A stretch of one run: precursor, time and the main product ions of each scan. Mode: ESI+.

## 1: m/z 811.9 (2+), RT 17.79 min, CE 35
Mz = np.array([736.7, 680.2, 737.5, 681.1, 723.0, 788.6, 666.2, 1165.5, 666.9, 1166.5, 1164.4, 793.7, 1222.5, 1066.5, 1221.7, 1223.5, 728.5, 727.8, 1065.4, 995.4, 794.5, 724.0])
h = np.array([100, 73, 51, 30, 28, 25, 22, 22, 12, 12, 11, 11, 11, 10, 7, 6, 6, 5, 5, 5, 4, 3])

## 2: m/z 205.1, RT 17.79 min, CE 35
Mz = np.array([188.1])
h = np.array([100])

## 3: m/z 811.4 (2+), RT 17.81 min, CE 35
Mz = np.array([736.5, 680.0, 666.0, 722.6, 1164.5, 737.4, 1165.5, 788.5, 680.9, 1221.4, 1222.4, 1065.3, 787.7, 1066.4, 727.6, 1166.5, 666.9, 994.3, 308.2, 794.0, 793.3, 792.7])
h = np.array([100, 63, 24, 22, 21, 21, 17, 11, 11, 10, 8, 8, 8, 6, 6, 5, 5, 5, 4, 4, 4, 4])

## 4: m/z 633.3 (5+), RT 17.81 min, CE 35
Mz = np.array([746.5, 717.8, 597.5, 742.0, 621.0, 596.6, 610.6, 762.8, 713.5, 745.4, 618.8, 594.0, 603.4, 720.8, 590.8, 607.1, 599.8, 738.8, 617.4, 614.3, 615.0, 730.9])
h = np.array([100, 92, 44, 20, 20, 15, 12, 12, 12, 11, 11, 10, 9, 9, 9, 8, 8, 7, 7, 6, 6, 6])

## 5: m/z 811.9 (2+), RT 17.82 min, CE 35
Mz = np.array([737.0, 680.2, 723.0, 681.0, 666.2, 1165.5, 788.3, 793.5, 1222.5, 737.9, 789.0, 667.0, 1164.5, 1066.4, 1166.5, 728.1, 1221.6, 1223.5, 1065.4, 995.5, 794.4, 1067.4])
h = np.array([100, 51, 20, 19, 19, 17, 10, 9, 9, 8, 8, 8, 7, 7, 7, 6, 4, 4, 4, 4, 4, 3])

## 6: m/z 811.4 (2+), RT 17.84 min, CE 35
Mz = np.array([736.6, 680.1, 722.7, 1164.4, 1165.4, 788.1, 737.4, 665.8, 666.4, 680.9, 1221.5, 727.6, 1222.5, 793.1, 1065.4, 1066.4, 994.3, 793.9, 995.4, 1166.5, 728.5, 789.0])
h = np.array([100, 66, 18, 18, 17, 16, 14, 12, 11, 10, 10, 9, 9, 8, 8, 7, 4, 4, 4, 4, 3, 3])

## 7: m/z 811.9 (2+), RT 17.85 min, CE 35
Mz = np.array([736.7, 680.2, 737.4, 681.0, 1165.4, 666.2, 722.8, 667.0, 788.3, 1222.5, 789.0, 1166.5, 793.6, 1164.4, 723.5, 1066.4, 1223.5, 995.5, 727.7, 728.5, 1065.4, 1067.4])
h = np.array([100, 69, 60, 40, 29, 24, 24, 18, 16, 15, 13, 13, 13, 11, 10, 10, 9, 7, 6, 6, 6, 6])

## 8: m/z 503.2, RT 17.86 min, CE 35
Mz = np.array([485.2, 322.1, 283.3, 265.2])
h = np.array([100, 9, 8, 2])

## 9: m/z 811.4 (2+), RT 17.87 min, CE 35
Mz = np.array([736.6, 680.4, 666.4, 679.7, 722.7, 737.5, 1165.4, 1164.5, 788.1, 1222.5, 727.8, 1221.5, 793.2, 1065.4, 1066.5, 1166.5, 789.0, 665.7, 793.9, 723.6, 1223.5, 995.4])
h = np.array([100, 55, 24, 22, 21, 21, 19, 16, 15, 12, 10, 9, 8, 8, 8, 7, 6, 6, 6, 4, 4, 4])

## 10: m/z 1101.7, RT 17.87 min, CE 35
Mz = np.array([665.2, 647.3, 1083.5, 1043.5, 485.3, 486.2, 607.2, 892.3, 339.2, 514.3, 504.0, 1042.8, 745.2, 891.3, 988.5, 859.4, 598.3, 632.2, 834.3, 536.3, 970.5])
h = np.array([100, 29, 24, 17, 12, 10, 10, 7, 5, 5, 5, 4, 4, 4, 3, 3, 3, 2, 2, 2, 2])

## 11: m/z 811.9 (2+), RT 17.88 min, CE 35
Mz = np.array([736.8, 680.5, 737.4, 679.9, 1165.5, 666.2, 722.8, 667.0, 1164.6, 1222.4, 788.2, 1066.4, 1166.5, 723.6, 728.0, 793.6, 788.9, 1223.5, 681.4, 1221.4, 1065.4, 995.4])
h = np.array([100, 82, 55, 28, 23, 23, 20, 16, 15, 14, 14, 13, 12, 11, 11, 10, 9, 9, 9, 7, 6, 6])

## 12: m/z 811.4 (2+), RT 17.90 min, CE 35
Mz = np.array([736.6, 680.1, 737.5, 666.1, 722.7, 1164.5, 1165.5, 788.1, 681.0, 1065.4, 1221.5, 1222.4, 793.1, 727.7, 1066.4, 1166.6, 666.9, 793.8, 995.3, 723.4, 994.4, 789.0])
h = np.array([100, 73, 21, 21, 20, 20, 15, 13, 13, 11, 10, 9, 9, 8, 6, 6, 5, 4, 4, 4, 3, 3])

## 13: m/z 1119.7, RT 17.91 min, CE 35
Mz = np.array([1020.8, 615.7])
h = np.array([100, 88])

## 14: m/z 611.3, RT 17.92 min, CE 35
Mz = np.array([449.2, 398.2, 448.2, 397.2, 578.2, 450.2, 195.1, 366.2, 399.3, 437.2, 369.3, 365.3, 196.2, 236.2, 579.3, 436.2, 368.2, 593.2, 237.2, 224.2, 337.2, 367.2])
h = np.array([100, 94, 42, 42, 36, 17, 15, 13, 13, 12, 9, 8, 8, 8, 7, 6, 6, 5, 3, 3, 3, 3])

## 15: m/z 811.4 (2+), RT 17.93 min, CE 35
Mz = np.array([736.6, 680.1, 666.2, 737.4, 1165.5, 722.7, 1164.4, 680.9, 788.4, 1222.5, 1221.4, 1065.4, 1066.4, 793.0, 723.4, 667.0, 1223.5, 794.0, 787.7, 727.6, 1166.6, 671.5])
h = np.array([100, 69, 28, 26, 20, 18, 18, 14, 14, 11, 10, 9, 7, 7, 6, 5, 5, 5, 5, 5, 4, 4])

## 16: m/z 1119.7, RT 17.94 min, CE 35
Mz = np.array([1102.0, 1103.4, 581.1, 859.5, 751.1, 1087.1, 1004.1, 763.2])
h = np.array([100, 56, 51, 47, 36, 25, 25, 23])

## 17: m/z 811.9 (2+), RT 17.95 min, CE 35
Mz = np.array([736.7, 680.2, 737.4, 666.5, 681.0, 1165.5, 723.1, 788.5, 1222.5, 1166.5, 793.7, 1164.5, 1066.4, 728.6, 1223.4, 722.5, 995.4, 1067.4, 1221.5, 1065.4, 727.8, 308.3])
h = np.array([100, 76, 55, 34, 33, 22, 22, 22, 15, 14, 13, 10, 10, 8, 7, 7, 6, 5, 5, 5, 4, 4])

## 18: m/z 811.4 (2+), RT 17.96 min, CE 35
Mz = np.array([736.6, 680.5, 679.7, 666.1, 1164.5, 737.4, 723.1, 1165.5, 788.5, 787.8, 1065.4, 722.3, 1222.5, 793.4, 1221.5, 1066.4, 727.8, 994.4, 1223.5, 1166.5, 728.6, 995.5])
h = np.array([100, 48, 32, 23, 22, 21, 17, 16, 14, 11, 11, 11, 10, 9, 9, 7, 6, 5, 4, 4, 3, 3])

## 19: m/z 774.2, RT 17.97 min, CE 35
Mz = np.array([694.1, 308.2, 565.0, 738.0, 612.9, 399.3, 611.7, 660.2, 741.9, 731.2, 396.3, 515.4, 734.9, 302.3, 576.0, 641.2, 572.4, 598.4, 430.3, 313.1, 635.0, 752.0])
h = np.array([100, 57, 26, 26, 18, 16, 14, 13, 12, 12, 11, 11, 11, 11, 10, 9, 9, 9, 8, 8, 6, 6])

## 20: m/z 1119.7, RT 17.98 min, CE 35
Mz = np.array([1064.9, 976.3, 598.4, 348.1, 1076.3, 1119.8, 901.3, 691.2])
h = np.array([100, 81, 75, 51, 50, 26, 22, 19])

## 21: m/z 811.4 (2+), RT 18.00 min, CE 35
Mz = np.array([736.5, 679.7, 680.3, 1164.4, 666.0, 722.6, 737.5, 788.1, 1165.4, 681.0, 1221.5, 1065.4, 793.5, 1222.5, 727.7, 1066.4, 666.9, 1166.6, 994.4, 308.3, 789.0, 995.3])
h = np.array([100, 34, 34, 19, 19, 19, 16, 15, 12, 10, 9, 7, 7, 6, 6, 5, 5, 4, 4, 4, 3, 3])

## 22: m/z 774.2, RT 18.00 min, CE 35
Mz = np.array([694.0, 746.7, 308.2, 727.3, 756.4, 623.4, 644.7, 654.1, 402.1, 757.2, 633.0, 443.3, 464.5, 409.5, 440.3, 611.7, 671.1, 529.7, 730.9, 681.8, 712.8, 594.1])
h = np.array([100, 25, 15, 12, 12, 9, 8, 7, 7, 6, 5, 5, 4, 4, 4, 4, 3, 3, 3, 3, 2, 2])

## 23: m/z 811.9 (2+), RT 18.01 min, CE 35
Mz = np.array([737.0, 680.5, 1165.5, 723.0, 788.5, 666.2, 667.0, 737.9, 1166.5, 679.7, 793.6, 1222.5, 681.4, 1066.4, 1223.5, 1221.6, 728.1, 1164.5, 1065.4, 794.4, 1067.4, 995.4])
h = np.array([100, 54, 18, 16, 16, 14, 12, 10, 9, 8, 7, 7, 7, 6, 6, 6, 5, 5, 5, 4, 4, 4])

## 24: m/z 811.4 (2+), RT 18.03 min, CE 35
Mz = np.array([736.6, 680.1, 666.1, 737.5, 1165.4, 681.1, 1164.4, 788.2, 722.7, 1221.5, 1222.5, 1066.4, 793.8, 793.1, 1166.4, 1065.3, 666.9, 727.6, 789.0, 995.4, 994.3, 728.3])
h = np.array([100, 69, 25, 23, 20, 16, 14, 14, 14, 10, 9, 9, 8, 7, 7, 6, 6, 5, 5, 5, 5, 4])

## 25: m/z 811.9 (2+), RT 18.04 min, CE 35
Mz = np.array([736.9, 680.2, 681.0, 1165.5, 666.3, 723.1, 1222.5, 793.7, 788.3, 1166.5, 667.0, 1164.4, 788.9, 1066.3, 737.9, 1223.5, 728.5, 1221.4, 1065.4, 995.4, 727.8, 1067.4])
h = np.array([100, 45, 20, 17, 15, 14, 9, 9, 9, 8, 7, 7, 7, 6, 6, 5, 4, 4, 4, 4, 4, 4])

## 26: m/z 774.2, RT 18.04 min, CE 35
Mz = np.array([694.1, 756.5, 754.5, 719.3, 683.7, 308.2, 741.0, 712.0, 595.8, 738.2, 555.0, 384.9, 517.8, 397.9, 708.1, 384.0, 598.5, 558.4, 390.3, 740.0, 621.9, 575.2])
h = np.array([100, 92, 90, 72, 67, 65, 57, 32, 30, 22, 18, 16, 14, 14, 14, 14, 14, 13, 12, 11, 10, 10])

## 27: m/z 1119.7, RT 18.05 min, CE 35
Mz = np.array([776.3, 819.9])
h = np.array([100, 21])

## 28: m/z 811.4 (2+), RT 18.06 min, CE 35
Mz = np.array([736.6, 680.4, 679.8, 666.1, 723.0, 737.4, 1164.5, 1165.5, 788.1, 1065.4, 1222.4, 1221.5, 727.6, 793.6, 1066.5, 722.3, 666.9, 1166.6, 308.2, 789.0, 994.4, 995.3])
h = np.array([100, 46, 24, 19, 18, 18, 16, 15, 13, 10, 9, 7, 6, 6, 6, 6, 6, 5, 5, 4, 4, 4])

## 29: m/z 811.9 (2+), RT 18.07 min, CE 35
Mz = np.array([737.0, 680.2, 680.9, 788.5, 1165.5, 666.2, 722.8, 1222.4, 1166.4, 737.9, 723.5, 666.9, 793.7, 1164.5, 728.1, 1066.4, 1065.5, 1223.4, 1221.5, 995.3, 1067.5, 994.3])
h = np.array([100, 46, 25, 15, 15, 14, 10, 10, 10, 9, 8, 8, 8, 8, 7, 5, 5, 4, 3, 3, 3, 2])

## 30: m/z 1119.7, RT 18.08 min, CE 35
Mz = np.array([637.4, 1101.6, 989.9])
h = np.array([100, 88, 71])

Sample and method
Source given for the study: Spinacia oleracea
Instrument: LTQ-FT (Thermo Fisher Scientific)
This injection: treatment: UV cut film; organism: Spinacia oleracea; tissue: leaf; cultivar: Wasesaradaakari
Repository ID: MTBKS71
